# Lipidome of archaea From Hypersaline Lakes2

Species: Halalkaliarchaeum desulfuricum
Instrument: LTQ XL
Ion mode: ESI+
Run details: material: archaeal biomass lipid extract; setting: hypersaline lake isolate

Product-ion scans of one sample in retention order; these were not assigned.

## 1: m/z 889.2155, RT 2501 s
* 341.137,999
* 549.703,244
* 870.586,204
* 305.161,201
* 886.776,191
* 323.177,188
* 868.875,172
* 869.641,164
* 871.696,153
* 614.827,141
* 291.201,88
* 249.163,83
* 309.115,73
* 615.628,64

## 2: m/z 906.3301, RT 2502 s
* 885.636,999
* 341.053,772
* 886.707,480
* 615.188,427
* 871.675,423
* 249.151,166
* 872.673,164
* 887.760,121
* 903.672,121
* 904.788,80
* 614.533,67
* 870.102,52
* 323.126,52
* 888.647,41

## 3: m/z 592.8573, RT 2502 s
* 583.889,999
* 584.640,586
* 459.069,257
* 460.072,52
* 251.736,43

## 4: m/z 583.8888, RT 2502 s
* 458.999,999
* 450.470,297
* 273.824,122
* 354.749,114
* 221.126,112
* 562.114,110
* 251.788,103
* 377.017,86
* 133.169,75
* 199.217,73
* 339.381,71
* 540.595,68
* 460.107,64
* 564.540,62

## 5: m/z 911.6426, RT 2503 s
* 637.375,999
* 363.109,544
* 638.401,211

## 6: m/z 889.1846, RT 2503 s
* 341.046,999
* 886.760,353
* 869.667,316
* 549.872,297
* 871.540,234
* 868.810,231
* 305.154,190
* 870.574,166
* 323.112,156
* 249.206,149
* 872.654,110
* 614.784,77
* 855.539,77
* 804.313,75

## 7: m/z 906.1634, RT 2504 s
* 885.718,999
* 871.729,368
* 886.707,362
* 341.128,238
* 615.050,143
* 249.098,143
* 887.593,126
* 872.751,122
* 888.586,84
* 903.783,70
* 735.850,70
* 251.067,56
* 889.590,56
* 871.071,55

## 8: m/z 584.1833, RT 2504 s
* 458.860,999
* 450.449,425
* 459.493,351
* 540.091,154
* 251.778,140
* 376.746,133
* 355.148,112
* 273.755,107
* 265.232,93
* 562.143,88
* 295.820,83
* 177.220,82
* 133.156,76
* 383.305,74

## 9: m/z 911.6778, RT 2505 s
* 637.376,999
* 363.134,528
* 638.300,251

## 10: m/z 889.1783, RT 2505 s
* 341.088,999
* 869.780,606
* 549.594,530
* 886.793,447
* 870.650,280
* 305.170,240
* 871.856,229
* 868.818,216
* 615.244,198
* 323.181,163
* 604.832,148
* 703.664,148
* 249.110,139
* 872.743,133

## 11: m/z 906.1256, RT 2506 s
* 885.589,999
* 871.546,397
* 886.607,299
* 341.121,238
* 249.108,171
* 615.143,153
* 887.767,96
* 872.645,87
* 903.865,76
* 888.867,53
* 250.092,44

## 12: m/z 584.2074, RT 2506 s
* 458.992,999
* 450.454,339
* 229.734,172
* 354.969,154
* 221.259,139
* 251.759,139
* 295.698,111
* 177.215,99
* 540.006,90
* 133.160,83
* 265.250,81
* 376.857,76
* 561.861,66
* 199.082,60

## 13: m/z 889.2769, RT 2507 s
* 341.084,999
* 869.906,249
* 886.871,234
* 549.501,185
* 305.091,180
* 615.155,175
* 871.808,160
* 870.841,140
* 323.138,119
* 868.984,111
* 291.121,91
* 828.342,89
* 853.871,78
* 249.212,76

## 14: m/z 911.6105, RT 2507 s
* 637.377,999
* 363.097,495
* 638.453,207

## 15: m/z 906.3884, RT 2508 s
* 885.707,999
* 341.103,513
* 871.639,413
* 886.738,322
* 615.097,264
* 248.986,138
* 614.383,129
* 887.686,96
* 872.772,96
* 903.760,74
* 888.744,66
* 904.883,52

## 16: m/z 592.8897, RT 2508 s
* 584.128,999
* 585.152,109
* 458.848,108
* 459.534,88

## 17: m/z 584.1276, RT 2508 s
* 458.983,999
* 450.503,309
* 221.207,182
* 251.787,140
* 273.755,121
* 177.143,104
* 562.256,99
* 354.714,99
* 376.776,89
* 265.102,78
* 133.143,73
* 459.984,66
* 317.704,61
* 383.419,60

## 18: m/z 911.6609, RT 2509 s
* 637.287,999
* 363.096,523
* 638.355,255

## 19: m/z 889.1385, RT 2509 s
* 341.075,999
* 886.787,712
* 869.675,694
* 870.857,521
* 871.802,437
* 549.662,390
* 868.729,294
* 323.188,257
* 249.112,188
* 872.786,165
* 615.015,145
* 591.598,135
* 235.162,118
* 305.098,106

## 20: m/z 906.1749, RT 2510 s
* 885.689,999
* 871.545,423
* 886.769,291
* 341.089,197
* 872.771,142
* 249.093,121
* 887.794,114
* 615.274,84
* 903.888,57
* 889.013,52
* 250.107,46
* 604.777,41

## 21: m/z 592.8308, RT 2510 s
* 584.141,999
* 458.830,137
* 459.556,111
* 585.124,96
* 398.969,42

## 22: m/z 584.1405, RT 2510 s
* 458.813,999
* 459.560,474
* 450.290,399
* 354.948,235
* 221.254,226
* 450.956,180
* 265.281,141
* 562.056,122
* 199.189,118
* 133.099,112
* 295.694,112
* 399.064,105
* 376.898,100
* 539.933,98

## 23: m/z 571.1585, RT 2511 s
* 458.839,999
* 450.439,500
* 341.848,480
* 459.511,396
* 363.943,298
* 221.161,244
* 133.150,222
* 357.185,215
* 527.145,212
* 319.866,201
* 273.726,200
* 177.033,191
* 548.900,177
* 229.855,176

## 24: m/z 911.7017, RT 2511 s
* 637.399,999
* 363.085,515
* 638.383,241

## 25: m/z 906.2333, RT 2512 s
* 885.680,999
* 871.617,400
* 886.706,284
* 341.075,215
* 249.082,145
* 615.044,116
* 887.831,102
* 872.704,72
* 604.689,59
* 888.843,51
* 903.650,50
* 904.685,44

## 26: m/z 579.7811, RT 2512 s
* 570.943,999
* 571.636,518
* 459.094,174
* 527.163,43
* 341.963,42
* 251.850,42
* 385.919,41

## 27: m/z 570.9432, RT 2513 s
* 458.839,999
* 450.466,462
* 341.909,452
* 229.754,331
* 527.165,240
* 363.850,212
* 319.877,204
* 548.958,178
* 133.123,165
* 385.900,161
* 221.156,160
* 357.271,160
* 177.170,159
* 265.276,131

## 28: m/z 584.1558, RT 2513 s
* 459.008,999
* 450.458,238
* 221.238,142
* 540.151,135
* 273.756,128
* 376.711,111
* 295.728,91
* 383.272,88
* 354.728,78
* 199.155,66
* 339.272,55
* 459.884,54
* 562.739,52
* 561.927,48

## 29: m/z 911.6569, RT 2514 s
* 637.374,999
* 363.101,535
* 638.370,235

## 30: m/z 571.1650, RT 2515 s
* 458.997,999
* 341.982,331
* 450.296,260
* 221.234,230
* 527.128,183
* 229.753,169
* 251.806,168
* 363.699,163
* 319.835,127
* 385.851,102
* 357.305,94
* 450.918,94
* 243.135,93
* 548.948,89
